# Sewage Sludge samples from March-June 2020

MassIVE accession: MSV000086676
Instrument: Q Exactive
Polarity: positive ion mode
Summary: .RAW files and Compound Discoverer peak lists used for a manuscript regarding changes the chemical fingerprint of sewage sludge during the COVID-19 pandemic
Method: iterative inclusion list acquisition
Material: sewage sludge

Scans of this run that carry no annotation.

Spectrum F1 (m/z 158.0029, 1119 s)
#mz	intensity
125.0027	100
97.0083	35
106.9925	18
75.9114	4
153.1087	4
85.0792	4
74.9412	3

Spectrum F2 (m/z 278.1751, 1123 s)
#mz	intensity
86.0971	100
249.1506	45
234.1279	27
168.1376	11
154.8879	10
103.8947	8

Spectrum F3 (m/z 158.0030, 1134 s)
#mz	intensity
125.0027	100
97.0081	37
106.9923	12
95.0498	4
75.9152	4
98.9219	4

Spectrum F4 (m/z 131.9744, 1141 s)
#mz	intensity
86.0971	100
90.9038	42
122.0194	26
62.9299	17
121.9664	16
126.9248	14
99.0039	12
97.0094	9
88.0044	8
100.0242	6
92.0118	6
98.0077	5
55.9353	5

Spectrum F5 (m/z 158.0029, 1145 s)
#mz	intensity
125.0028	100
97.0082	30
106.9923	16
116.9960	3

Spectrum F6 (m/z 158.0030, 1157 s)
#mz	intensity
125.0026	100
97.0081	32
106.9924	14
65.9223	3

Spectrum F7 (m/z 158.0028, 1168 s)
#mz	intensity
125.0027	100
97.0082	34
106.9924	13
75.9198	4

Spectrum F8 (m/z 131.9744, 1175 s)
#mz	intensity
86.0971	100
90.9037	43
122.0194	31
97.0098	24
121.9664	20
108.9143	17
126.9247	16
99.0041	12
62.9299	10
100.0251	9
92.0118	9
75.9155	7
56.0576	5
50.9217	5

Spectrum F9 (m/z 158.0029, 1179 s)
#mz	intensity
125.0027	100
97.0082	38
106.9924	12
128.9956	4
75.9163	4

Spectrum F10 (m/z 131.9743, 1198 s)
#mz	intensity
86.0970	100
90.9038	53
122.0194	34
121.9664	26
97.0097	26
99.0041	22
108.9142	19
62.9300	18
126.9248	11
100.0246	10
120.9709	7
106.0154	7
55.9352	6
69.0845	6

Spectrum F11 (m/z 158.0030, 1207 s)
#mz	intensity
125.0027	100
97.0081	34
106.9924	17
59.0586	3
78.9979	3

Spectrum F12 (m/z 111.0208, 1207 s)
#mz	intensity
97.0100	100
111.0208	66
78.9951	49
88.0047	31
106.0151	29
78.9992	7
89.1107	6
75.9161	5
69.9345	5
72.8934	5

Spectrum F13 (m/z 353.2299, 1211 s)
#mz	intensity
353.2289	100
170.8570	10
271.1351	10
75.9157	9
74.0243	8
77.0458	7
56.0581	6
67.0647	5

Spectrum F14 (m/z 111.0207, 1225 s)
#mz	intensity
97.0100	100
88.0048	43
106.0152	21
111.0209	18
78.9951	12

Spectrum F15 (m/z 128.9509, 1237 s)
#mz	intensity
86.0355	100
87.0194	84
59.9312	41
118.9678	33
69.0456	26
55.0553	19
83.0864	16
118.0999	14
120.9648	13
80.9672	11

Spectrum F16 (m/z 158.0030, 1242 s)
#mz	intensity
125.0028	100
97.0082	41
106.9925	13
77.0733	4

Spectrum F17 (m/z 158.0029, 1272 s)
#mz	intensity
125.0027	100
97.0081	38
106.9924	17
82.8911	3

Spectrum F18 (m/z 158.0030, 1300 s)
#mz	intensity
125.0026	100
97.0081	35
106.9924	16
108.0740	4

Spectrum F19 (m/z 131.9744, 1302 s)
#mz	intensity
97.0101	100
86.0972	68
122.0195	65
90.9039	50
88.0048	46
99.0038	39
98.0077	30
62.9299	24
121.9663	23
106.0153	21
126.9247	16
115.9644	14
89.0026	11
118.0353	11
100.0146	8
126.9623	7
55.9353	7
63.9576	6
119.8371	6
58.0664	5

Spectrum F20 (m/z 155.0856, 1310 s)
#mz	intensity
155.0855	100
131.9743	15
109.1017	11
153.0702	11
113.9641	11
149.9620	10
72.9380	9
67.0551	8
127.0756	7
92.0120	6

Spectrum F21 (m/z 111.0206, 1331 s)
#mz	intensity
97.0100	100
88.0049	40
106.0152	18
111.0210	7
78.9951	5

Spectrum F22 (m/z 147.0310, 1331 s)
#mz	intensity
124.0151	100
142.0255	32
123.9646	26
97.0082	7
122.0196	6
64.9281	4

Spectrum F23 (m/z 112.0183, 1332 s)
#mz	intensity
98.0077	100
89.0025	27
107.0128	23
70.0409	17
97.0102	10
88.9529	5
106.9632	5
107.0015	3
70.9425	3

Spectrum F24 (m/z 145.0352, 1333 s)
#mz	intensity
121.9663	100
122.0194	82
62.9299	16
97.0082	9
103.9561	4

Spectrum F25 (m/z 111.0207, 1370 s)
#mz	intensity
97.0101	100
88.0049	51
111.0209	38
78.9950	22
106.0152	20
55.0551	5
69.0706	4
75.9170	4
106.0046	4
69.9344	4
109.1413	3
90.0787	3

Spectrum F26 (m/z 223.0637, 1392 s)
#mz	intensity
223.0637	100
92.0109	58
75.9165	43
60.9016	34
81.0536	31

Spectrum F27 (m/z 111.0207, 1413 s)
#mz	intensity
97.0101	100
111.0209	54
88.0049	34
78.9951	29
106.0154	16
69.0708	7
55.0552	5
75.9758	4
60.0271	3

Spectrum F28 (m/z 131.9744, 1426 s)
#mz	intensity
86.0971	100
117.0575	82
90.9040	66
122.0192	50
97.0098	44
121.9667	40
62.9299	29
99.0038	25
98.0077	23
126.9246	23
108.9143	17
100.0252	17
89.0032	13
75.9159	13
118.0346	12
88.0051	11
53.9091	9
55.9352	8

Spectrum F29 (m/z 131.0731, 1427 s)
#mz	intensity
131.0732	100
125.9611	37
97.0101	15
107.9510	13
71.9302	8
72.9380	4
88.0051	4
106.0153	3
75.9154	3
126.9426	2
90.9486	2

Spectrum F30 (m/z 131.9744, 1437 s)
#mz	intensity
86.0971	100
90.9038	79
122.0193	57
121.9664	48
117.0575	45
97.0099	43
62.9299	40
126.9250	24
100.0252	16
98.0077	16
99.0034	14
88.0047	14
55.9352	12
75.9168	11
108.9143	11
55.9929	9

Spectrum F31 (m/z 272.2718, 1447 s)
#mz	intensity
241.2355	100
255.2511	12
240.2321	10
184.1777	3
72.0818	3

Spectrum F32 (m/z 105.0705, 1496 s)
#mz	intensity
105.0703	100
79.0551	14
95.0495	13
103.0547	12
82.9301	5
79.9709	5

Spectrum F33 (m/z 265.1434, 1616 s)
#mz	intensity
209.0809	100
167.0336	59
265.1430	35
191.0705	18
149.0243	10
173.0592	8
112.9193	7
121.0112	7
174.8645	7
52.9201	5

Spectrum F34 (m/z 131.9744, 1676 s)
#mz	intensity
97.0101	100
90.9039	51
86.0971	47
88.0047	42
98.0079	34
121.9662	26
62.9301	24
122.0198	21
115.9643	18
89.0025	16
106.0154	14
100.0250	13
108.9144	9
118.0355	9
126.9243	8
99.0039	7
87.9612	5
75.8954	4

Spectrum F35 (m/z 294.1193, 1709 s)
#mz	intensity
181.9939	100
135.9884	73
71.0867	14
163.9835	9
57.0707	9
136.9724	7
252.0323	7
177.8020	6

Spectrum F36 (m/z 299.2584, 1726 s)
#mz	intensity
268.2634	100
282.2790	13
72.0816	4
71.0864	3

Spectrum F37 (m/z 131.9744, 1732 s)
#mz	intensity
90.9039	100
86.0970	68
97.0101	62
62.9300	45
121.9663	42
126.9246	33
88.0049	26
98.0077	21
122.0193	21
108.9144	20
99.0038	18
115.9644	14
89.0026	13
106.0154	12
100.0249	11
118.0349	10
72.9380	9
98.0960	7

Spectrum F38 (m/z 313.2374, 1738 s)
#mz	intensity
268.2631	100
295.2253	16
86.0972	12
170.8514	7
100.0321	6
73.1003	6
79.8764	6
57.0711	6
66.0660	5

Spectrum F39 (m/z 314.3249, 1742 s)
#mz	intensity
269.2667	100
314.3241	73
268.2624	15
170.7925	9
75.9176	8
80.9227	7
170.8581	7

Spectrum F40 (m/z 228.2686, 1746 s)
#mz	intensity
228.2673	100
57.0708	23
79.0294	10
98.9596	9

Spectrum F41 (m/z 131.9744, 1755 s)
#mz	intensity
97.0100	100
90.9039	90
86.0970	57
98.0077	42
88.0049	35
62.9300	31
121.9664	31
106.0152	26
126.9249	23
122.0198	22
115.9644	14
108.9146	14
100.0248	13
99.0038	9
118.0358	9
117.9604	7
55.9353	6
125.8432	5
54.0279	4

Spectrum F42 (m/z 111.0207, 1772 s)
#mz	intensity
97.0101	100
88.0049	45
111.0210	25
106.0152	23
78.9950	18
87.0046	9
69.0707	4

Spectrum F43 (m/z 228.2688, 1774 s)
#mz	intensity
228.2680	100
57.0708	26
71.0864	14
170.8484	11
75.9121	11
75.9160	9
85.1026	9

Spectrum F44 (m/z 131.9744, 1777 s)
#mz	intensity
97.0101	100
90.9040	76
86.0971	54
121.9665	39
98.0077	38
62.9299	27
106.0153	25
88.0048	23
126.9248	22
115.9645	18
107.0130	17
122.0196	15
89.0028	13
100.0252	11
108.9144	11
99.0038	10
118.0354	9

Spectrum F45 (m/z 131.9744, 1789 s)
#mz	intensity
97.0101	100
86.0972	62
98.0077	48
62.9300	45
90.9040	45
121.9667	43
88.0049	36
106.0153	22
115.9643	18
122.0194	18
126.9251	14
107.0133	12
100.0249	12
99.0040	10
89.0026	9
108.9143	9
109.0201	7
131.9747	7
118.0349	6
97.0593	5

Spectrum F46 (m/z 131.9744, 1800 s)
#mz	intensity
90.9038	100
97.0100	96
86.0971	56
98.0077	48
121.9663	36
88.0049	31
62.9300	30
106.0152	29
126.9247	21
122.0194	18
108.9145	18
115.9645	16
107.0131	14
118.0352	12
89.0026	10
117.9601	10
116.9718	9
99.0038	8
90.9483	6
100.0247	5
78.0162	5

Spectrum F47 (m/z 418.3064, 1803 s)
#mz	intensity
110.0717	100
156.0765	48
418.3061	27
144.9118	8
223.2755	7
99.9127	7
271.2058	7

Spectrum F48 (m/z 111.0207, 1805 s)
#mz	intensity
97.0100	100
88.0048	35
106.0152	18
111.0210	16
78.9952	10
87.0046	7
69.0706	4
96.0099	4
55.0552	3

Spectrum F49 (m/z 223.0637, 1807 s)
#mz	intensity
223.0633	100
207.0326	21
149.0246	17
208.9488	16

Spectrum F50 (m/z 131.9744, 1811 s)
#mz	intensity
97.0101	100
90.9039	66
86.0972	49
88.0048	43
106.0152	35
121.9664	34
98.0078	26
62.9299	22
115.9644	19
126.9248	18
122.0196	16
89.0027	16
108.9143	14
107.0129	13
100.0245	8
116.9722	7
100.0147	7
117.9596	7
99.0038	6
64.0358	4

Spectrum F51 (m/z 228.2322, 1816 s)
#mz	intensity
228.2322	100
92.0107	15
170.8531	8
142.1118	5
80.9110	5

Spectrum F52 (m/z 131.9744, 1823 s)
#mz	intensity
97.0101	100
90.9038	75
86.0971	44
121.9664	37
98.0076	32
88.0050	30
106.0154	24
62.9300	23
115.9644	21
126.9249	20
108.9145	19
89.0024	11
122.0195	9
100.0251	8
107.0133	8
92.0102	7
116.9720	7
109.0199	6
72.9379	5
117.9599	5
59.0335	4
79.0387	4

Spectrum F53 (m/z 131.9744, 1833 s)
#mz	intensity
97.0101	100
90.9039	94
86.0972	41
98.0078	40
88.0047	37
121.9665	32
89.0027	25
62.9299	21
126.9245	20
106.0153	19
108.9143	15
115.9645	13
100.0249	10
122.0196	8
99.0036	8
92.0125	7
116.9723	6
107.0131	6
75.9146	5
117.9600	4
100.0146	4
118.0350	4

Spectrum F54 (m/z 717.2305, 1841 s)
#mz	intensity
89.0604	100
391.0361	57
133.0859	39
717.2331	14
479.0916	13
435.0616	13
92.0117	11
523.1153	9
314.7578	6
651.4621	6
177.1121	6

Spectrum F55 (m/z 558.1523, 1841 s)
#mz	intensity
541.1249	100
391.0362	90
89.0604	71
133.0860	24
435.0645	22
92.0111	17
479.0870	10
387.6990	7
356.1159	7
91.0060	7
426.8078	7
50.9778	5

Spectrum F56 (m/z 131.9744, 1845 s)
#mz	intensity
97.0101	100
90.9039	91
86.0972	83
121.9667	55
62.9300	45
98.0080	45
88.0050	43
126.9245	31
106.0152	19
115.9646	18
122.0197	17
89.0026	15
108.9141	13
99.0039	11
100.0248	11
107.0128	11
131.9748	10
118.0355	10
92.0096	8
117.9600	8
116.9725	7
75.9153	7

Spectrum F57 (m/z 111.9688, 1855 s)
#mz	intensity
98.0078	100
88.9531	52
89.0026	41
70.9427	33
106.9636	26
97.0100	16
107.0131	15
111.9688	8
88.0053	6
88.9078	6

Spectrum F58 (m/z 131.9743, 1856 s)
#mz	intensity
90.9038	100
97.0100	64
86.0971	62
121.9663	42
62.9300	37
88.0050	27
98.0079	23
126.9244	23
108.9144	17
115.9645	16
89.0026	15
106.0155	13
122.0195	12
100.0247	9
118.0354	6
90.9488	6
117.9606	5
58.0097	4

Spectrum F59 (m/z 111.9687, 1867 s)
#mz	intensity
98.0078	100
88.9529	39
89.0025	33
70.9426	33
107.0133	27
106.9635	27
97.0100	11
111.9688	7
91.0269	3
59.9094	3

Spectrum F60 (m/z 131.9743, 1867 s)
#mz	intensity
90.9040	100
97.0100	89
86.0971	50
121.9664	44
88.0048	43
62.9300	42
98.0078	39
126.9246	26
108.9145	21
106.0152	17
115.9646	14
89.0027	14
122.0196	11
118.0350	11
107.0131	10
100.0251	8
131.9745	6
50.0802	3
